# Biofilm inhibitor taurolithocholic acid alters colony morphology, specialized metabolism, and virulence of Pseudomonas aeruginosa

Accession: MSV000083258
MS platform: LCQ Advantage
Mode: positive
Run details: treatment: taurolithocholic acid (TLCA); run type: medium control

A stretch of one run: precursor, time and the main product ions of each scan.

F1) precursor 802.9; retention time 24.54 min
[252.6, 53.0] / [257.9, 100.0] / [339.9, 63.4] / [384.1, 36.0] / [459.9, 33.3] / [669.7, 52.5] / [684.0, 37.8] / [769.8, 92.4] / [771.0, 38.6] / [783.8, 69.7]

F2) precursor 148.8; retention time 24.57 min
[85.6, 13.6] / [99.8, 8.3] / [101.8, 1.3] / [121.7, 7.8] / [130.5, 6.5] / [131.7, 7.2] / [132.8, 1.8] / [134.7, 6.6] / [148.8, 100.0]

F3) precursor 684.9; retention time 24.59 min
[354.7, 12.9] / [355.8, 5.6] / [358.5, 19.3] / [359.4, 14.1] / [373.5, 6.9] / [428.7, 100.0] / [429.8, 54.5] / [444.6, 6.2] / [460.4, 12.3] / [461.5, 10.5]

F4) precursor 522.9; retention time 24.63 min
[351.8, 7.0] / [366.6, 4.9] / [389.9, 5.7] / [390.8, 67.0] / [407.9, 5.0] / [409.7, 100.0] / [410.7, 22.9] / [504.9, 6.1] / [521.2, 7.6] / [523.1, 10.3]

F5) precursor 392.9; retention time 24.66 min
[148.9, 91.2] / [149.9, 43.4] / [166.7, 28.4] / [167.7, 15.8] / [180.6, 13.6] / [260.4, 25.9] / [261.4, 37.6] / [278.7, 53.4] / [279.7, 100.0] / [280.6, 12.1]

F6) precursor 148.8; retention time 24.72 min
[85.8, 11.7] / [100.4, 4.3] / [107.0, 1.3] / [112.7, 1.5] / [120.6, 5.8] / [121.9, 1.7] / [130.8, 5.1] / [148.9, 100.0]

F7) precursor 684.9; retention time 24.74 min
[298.4, 7.7] / [354.8, 13.7] / [358.4, 21.8] / [359.4, 8.4] / [372.6, 5.9] / [386.3, 5.6] / [428.8, 100.0] / [429.8, 35.5] / [460.5, 6.9] / [461.4, 4.3]

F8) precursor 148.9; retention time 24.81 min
[85.8, 46.2] / [100.5, 21.4] / [103.9, 3.1] / [108.9, 3.1] / [116.8, 2.4] / [121.8, 13.7] / [130.9, 9.0] / [132.7, 6.8] / [134.6, 2.6] / [148.9, 100.0]

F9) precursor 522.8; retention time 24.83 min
[253.6, 10.4] / [297.5, 9.6] / [298.4, 21.1] / [390.9, 27.2] / [391.6, 28.0] / [407.9, 33.6] / [409.6, 100.0] / [410.7, 77.8] / [505.0, 19.9] / [523.1, 38.9]

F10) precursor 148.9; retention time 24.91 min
[85.7, 10.1] / [99.8, 4.9] / [100.5, 3.5] / [103.7, 6.3] / [116.7, 6.9] / [121.8, 7.6] / [130.7, 6.9] / [132.1, 8.3] / [132.9, 8.1] / [148.9, 100.0]

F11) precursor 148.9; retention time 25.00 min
[85.7, 11.4] / [99.8, 3.3] / [100.7, 5.0] / [102.9, 1.8] / [116.6, 2.7] / [120.7, 2.6] / [121.5, 1.2] / [130.8, 4.6] / [132.5, 1.3] / [148.8, 100.0]

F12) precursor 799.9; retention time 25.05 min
[455.5, 61.7] / [468.9, 18.0] / [479.1, 28.4] / [782.0, 34.4] / [800.2, 100.0]

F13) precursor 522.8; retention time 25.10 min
[365.2, 8.4] / [366.7, 10.2] / [388.9, 7.6] / [390.7, 100.0] / [391.7, 17.1] / [409.1, 9.8] / [409.7, 73.9] / [410.6, 46.4] / [504.4, 7.2] / [523.0, 42.0]

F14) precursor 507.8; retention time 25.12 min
[282.6, 32.4] / [323.8, 62.4] / [327.5, 24.3] / [351.4, 33.8] / [381.4, 22.7] / [390.8, 42.7] / [392.1, 100.0] / [394.9, 40.0] / [488.6, 23.9] / [508.1, 95.0]

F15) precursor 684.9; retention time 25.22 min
[284.7, 4.2] / [354.8, 18.7] / [358.4, 26.7] / [359.5, 9.7] / [372.6, 12.1] / [386.3, 4.2] / [428.7, 100.0] / [429.8, 41.9] / [460.5, 20.0] / [461.3, 4.4]

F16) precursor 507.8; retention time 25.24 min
[165.7, 80.7] / [383.9, 58.0] / [391.6, 53.1] / [396.1, 41.6] / [409.7, 53.7] / [424.4, 57.8] / [427.3, 100.0] / [444.2, 33.7] / [488.9, 44.3] / [507.9, 69.1]

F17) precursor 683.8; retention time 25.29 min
[298.6, 6.7] / [354.7, 13.0] / [358.4, 41.9] / [372.5, 12.8] / [428.7, 100.0] / [460.4, 10.8]

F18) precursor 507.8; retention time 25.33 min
[165.7, 34.6] / [389.8, 38.4] / [391.8, 96.4] / [395.1, 52.5] / [395.8, 56.5] / [435.3, 29.7] / [450.9, 33.8] / [490.4, 41.3] / [506.2, 43.3] / [508.1, 100.0]

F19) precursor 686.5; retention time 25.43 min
[354.6, 6.4] / [356.5, 14.4] / [358.6, 19.6] / [360.6, 7.9] / [374.4, 5.9] / [428.8, 37.0] / [429.8, 19.7] / [430.8, 100.0] / [461.1, 6.2] / [462.5, 7.9]

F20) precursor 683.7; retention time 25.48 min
[325.0, 4.0] / [354.7, 14.3] / [356.5, 11.7] / [358.5, 57.6] / [372.4, 18.5] / [386.3, 6.2] / [428.6, 100.0] / [460.5, 12.7] / [488.6, 5.3]

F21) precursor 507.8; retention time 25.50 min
[290.7, 19.7] / [319.9, 12.6] / [339.9, 9.4] / [351.3, 47.3] / [363.5, 13.7] / [376.9, 14.9] / [390.5, 18.6] / [391.8, 100.0] / [395.5, 12.6] / [449.0, 13.1]

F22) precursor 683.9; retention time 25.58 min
[298.7, 4.1] / [354.8, 17.9] / [358.5, 42.1] / [372.4, 11.6] / [428.7, 100.0] / [460.4, 13.8] / [683.9, 9.5]

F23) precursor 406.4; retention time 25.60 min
[180.5, 42.0] / [212.7, 60.1] / [274.8, 94.4] / [290.8, 78.1] / [294.4, 58.7] / [324.2, 87.8] / [344.4, 55.3] / [350.9, 63.5] / [359.9, 69.7] / [389.9, 100.0]

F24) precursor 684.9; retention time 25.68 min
[298.7, 5.5] / [354.8, 7.4] / [355.6, 4.3] / [358.5, 23.9] / [359.5, 8.5] / [372.4, 4.3] / [428.7, 100.0] / [429.8, 27.0] / [460.2, 8.1] / [461.2, 5.7]

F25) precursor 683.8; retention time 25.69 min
[282.9, 4.5] / [354.7, 17.8] / [356.5, 7.4] / [357.9, 15.5] / [358.6, 18.4] / [372.5, 15.3] / [428.8, 100.0] / [460.3, 8.5]

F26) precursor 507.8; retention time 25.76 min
[246.0, 37.3] / [274.5, 32.8] / [345.8, 40.1] / [359.0, 32.1] / [390.7, 24.3] / [394.7, 30.0] / [475.5, 26.2] / [479.9, 25.1] / [489.0, 30.0] / [508.1, 100.0]

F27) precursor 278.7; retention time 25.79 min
[124.6, 9.2] / [148.9, 45.7] / [166.5, 100.0] / [204.5, 40.5] / [233.1, 8.6] / [246.9, 12.2] / [250.6, 8.2] / [260.7, 17.8] / [269.8, 8.3] / [279.0, 81.2]

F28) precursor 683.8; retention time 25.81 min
[298.7, 7.2] / [354.8, 10.7] / [358.3, 25.7] / [372.4, 14.4] / [386.3, 5.3] / [428.8, 100.0] / [460.3, 15.8] / [683.5, 5.0]

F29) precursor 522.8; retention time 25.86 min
[294.8, 22.1] / [351.6, 35.8] / [390.8, 100.0] / [391.7, 17.4] / [395.6, 18.0] / [396.6, 16.2] / [408.1, 21.3] / [409.6, 90.3] / [410.6, 47.6] / [523.1, 40.7]

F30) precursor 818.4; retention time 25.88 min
[290.7, 28.5] / [356.5, 34.3] / [502.4, 24.5] / [504.4, 34.5] / [564.9, 100.0] / [608.8, 20.4] / [667.1, 64.5] / [707.2, 73.4] / [800.4, 43.6] / [801.5, 63.7]

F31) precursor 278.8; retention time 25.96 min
[115.4, 5.7] / [148.9, 43.4] / [166.6, 100.0] / [180.6, 6.0] / [202.6, 10.7] / [204.5, 40.2] / [220.5, 6.4] / [242.9, 5.3] / [260.7, 17.7] / [278.9, 67.1]

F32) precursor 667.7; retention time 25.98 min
[240.3, 54.7] / [354.9, 64.3] / [390.1, 26.3] / [458.3, 15.7] / [471.9, 27.6] / [484.9, 18.7] / [504.8, 100.0] / [550.3, 39.8] / [602.5, 34.5] / [658.6, 19.5]

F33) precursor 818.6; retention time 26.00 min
[364.9, 53.8] / [581.3, 39.5] / [586.2, 72.7] / [597.2, 32.3] / [644.2, 45.3] / [726.8, 28.9] / [743.2, 51.4] / [774.0, 85.9] / [801.3, 42.1] / [818.5, 100.0]

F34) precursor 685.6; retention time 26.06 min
[354.7, 7.6] / [355.8, 11.7] / [358.3, 16.4] / [359.4, 13.2] / [372.7, 4.9] / [428.7, 59.9] / [429.7, 100.0] / [460.5, 9.4] / [461.6, 11.3] / [667.6, 6.4]

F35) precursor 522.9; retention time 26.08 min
[278.4, 7.4] / [390.9, 62.6] / [391.8, 34.9] / [395.6, 15.8] / [396.6, 23.1] / [407.3, 7.2] / [409.7, 100.0] / [410.6, 42.5] / [521.0, 6.2] / [522.9, 31.4]

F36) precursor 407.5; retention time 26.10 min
[128.2, 5.4] / [166.9, 15.3] / [170.9, 8.2] / [173.2, 6.7] / [182.6, 10.8] / [278.5, 19.9] / [324.8, 9.4] / [356.7, 8.9] / [388.7, 9.0] / [407.1, 100.0]

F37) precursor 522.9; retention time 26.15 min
[298.7, 10.4] / [319.7, 7.6] / [390.7, 100.0] / [391.7, 32.3] / [396.6, 14.5] / [403.3, 13.8] / [407.5, 9.4] / [409.5, 66.9] / [410.7, 43.4] / [523.1, 39.6]

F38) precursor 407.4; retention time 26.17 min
[148.6, 100.0] / [166.9, 37.5] / [236.7, 23.8] / [241.9, 55.3] / [278.7, 61.3] / [318.6, 45.9] / [350.3, 43.9] / [389.0, 40.0] / [389.7, 29.2] / [392.4, 42.7]

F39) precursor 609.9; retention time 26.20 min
[238.4, 10.1] / [268.7, 30.0] / [298.4, 16.2] / [316.2, 7.1] / [354.8, 100.0] / [370.7, 19.7] / [386.5, 27.9] / [418.2, 10.5] / [576.7, 23.4] / [610.2, 25.8]

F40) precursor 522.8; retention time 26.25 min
[364.9, 13.1] / [365.9, 10.1] / [366.6, 9.5] / [390.8, 96.0] / [391.7, 32.6] / [395.6, 25.2] / [409.6, 100.0] / [410.6, 72.1] / [503.8, 19.9] / [523.0, 26.6]

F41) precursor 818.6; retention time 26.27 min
[477.2, 96.1] / [492.8, 41.1] / [576.1, 25.8] / [705.5, 44.9] / [744.2, 15.4] / [756.1, 49.2] / [772.1, 64.3] / [800.3, 60.3] / [809.2, 100.0] / [817.0, 55.8]

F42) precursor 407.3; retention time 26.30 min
[118.8, 19.9] / [164.8, 48.6] / [166.5, 29.1] / [278.6, 51.8] / [298.6, 20.1] / [306.9, 29.1] / [344.4, 22.6] / [360.7, 22.5] / [389.3, 34.9] / [407.3, 100.0]

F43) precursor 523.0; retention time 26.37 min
[344.9, 8.4] / [365.7, 7.8] / [390.7, 100.0] / [391.7, 86.6] / [395.7, 8.9] / [409.5, 85.1] / [410.7, 35.4] / [486.8, 11.0] / [506.7, 10.9] / [523.0, 38.3]

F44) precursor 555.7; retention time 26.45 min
[309.8, 32.9] / [326.7, 100.0] / [344.0, 24.1] / [350.5, 44.4] / [356.9, 47.1] / [371.5, 30.9] / [389.7, 92.5] / [405.8, 29.5] / [441.7, 85.2] / [524.2, 40.7]

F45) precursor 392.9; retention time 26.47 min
[148.9, 96.0] / [149.9, 36.1] / [166.7, 35.5] / [167.7, 27.5] / [259.7, 9.5] / [260.5, 23.3] / [261.5, 45.2] / [278.6, 56.1] / [279.7, 100.0] / [280.6, 16.7]

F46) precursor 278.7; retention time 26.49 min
[148.8, 33.8] / [166.6, 68.4] / [204.4, 16.7] / [206.8, 7.4] / [209.9, 11.2] / [218.4, 11.9] / [242.7, 7.5] / [260.6, 13.9] / [270.9, 9.7] / [279.0, 100.0]

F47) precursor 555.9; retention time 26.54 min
[268.9, 23.4] / [357.1, 10.1] / [359.2, 11.5] / [359.8, 10.3] / [371.0, 9.2] / [387.9, 11.3] / [390.9, 16.3] / [443.5, 44.1] / [523.0, 12.1] / [556.1, 100.0]

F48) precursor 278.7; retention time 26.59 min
[112.1, 7.0] / [146.8, 9.7] / [148.7, 23.3] / [162.7, 9.8] / [166.6, 88.8] / [180.6, 11.3] / [204.6, 10.2] / [234.6, 7.6] / [250.9, 5.3] / [278.9, 100.0]

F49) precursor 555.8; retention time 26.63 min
[260.0, 15.3] / [311.9, 9.7] / [325.7, 23.9] / [327.1, 26.4] / [390.8, 100.0] / [402.2, 4.8] / [440.7, 8.7] / [489.8, 11.0] / [538.2, 10.4] / [538.9, 6.0]

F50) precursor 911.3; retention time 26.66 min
[384.9, 14.2] / [563.4, 14.1] / [580.7, 27.6] / [612.3, 15.0] / [733.1, 24.7] / [745.4, 15.7] / [795.0, 14.1] / [803.9, 27.8] / [858.2, 33.6] / [911.1, 100.0]

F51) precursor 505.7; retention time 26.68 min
[186.0, 20.1] / [241.5, 14.2] / [268.7, 100.0] / [312.2, 24.3] / [387.3, 53.5] / [392.6, 29.2] / [416.8, 80.7] / [466.5, 20.6] / [504.2, 37.6] / [505.9, 65.1]

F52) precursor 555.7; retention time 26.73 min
[245.5, 22.0] / [268.2, 21.6] / [326.0, 12.1] / [360.0, 17.8] / [443.5, 13.7] / [511.2, 17.8] / [519.0, 32.3] / [521.9, 12.9] / [537.9, 19.2] / [556.0, 100.0]

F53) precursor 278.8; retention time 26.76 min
[148.9, 23.9] / [166.6, 100.0] / [180.8, 4.4] / [204.4, 18.5] / [259.8, 6.1] / [278.9, 31.9]

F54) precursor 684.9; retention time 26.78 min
[354.9, 7.6] / [358.5, 16.5] / [359.6, 5.4] / [372.3, 6.4] / [428.8, 100.0] / [429.8, 24.8] / [460.5, 10.1] / [461.5, 4.4]

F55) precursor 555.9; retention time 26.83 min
[309.8, 30.9] / [327.0, 31.4] / [356.8, 31.9] / [390.7, 80.7] / [440.1, 30.5] / [444.3, 32.8] / [456.6, 30.5] / [506.6, 100.0] / [523.9, 69.6] / [547.1, 57.3]

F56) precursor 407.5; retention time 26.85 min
[181.8, 30.6] / [218.7, 37.2] / [241.8, 46.0] / [258.1, 33.1] / [294.7, 53.8] / [315.3, 46.1] / [348.1, 73.6] / [362.7, 46.2] / [377.3, 100.0] / [391.0, 30.8]

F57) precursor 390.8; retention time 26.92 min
[112.6, 6.9] / [148.9, 100.0] / [162.9, 9.4] / [166.6, 67.0] / [180.6, 11.0] / [260.3, 21.6] / [278.6, 92.5]

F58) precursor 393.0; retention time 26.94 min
[148.9, 86.5] / [149.9, 38.3] / [150.9, 8.6] / [166.7, 38.2] / [167.7, 19.8] / [260.4, 33.6] / [261.5, 26.2] / [278.7, 35.2] / [279.7, 100.0] / [280.7, 13.6]

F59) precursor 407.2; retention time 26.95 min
[164.9, 10.2] / [166.6, 6.6] / [261.7, 15.2] / [274.3, 7.0] / [288.4, 10.3] / [295.0, 12.4] / [346.9, 8.3] / [387.9, 6.8] / [388.9, 21.6] / [407.0, 100.0]

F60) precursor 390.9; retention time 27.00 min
[148.9, 100.0] / [162.9, 9.9] / [166.7, 60.3] / [180.6, 8.5] / [260.4, 29.9] / [278.7, 82.9]
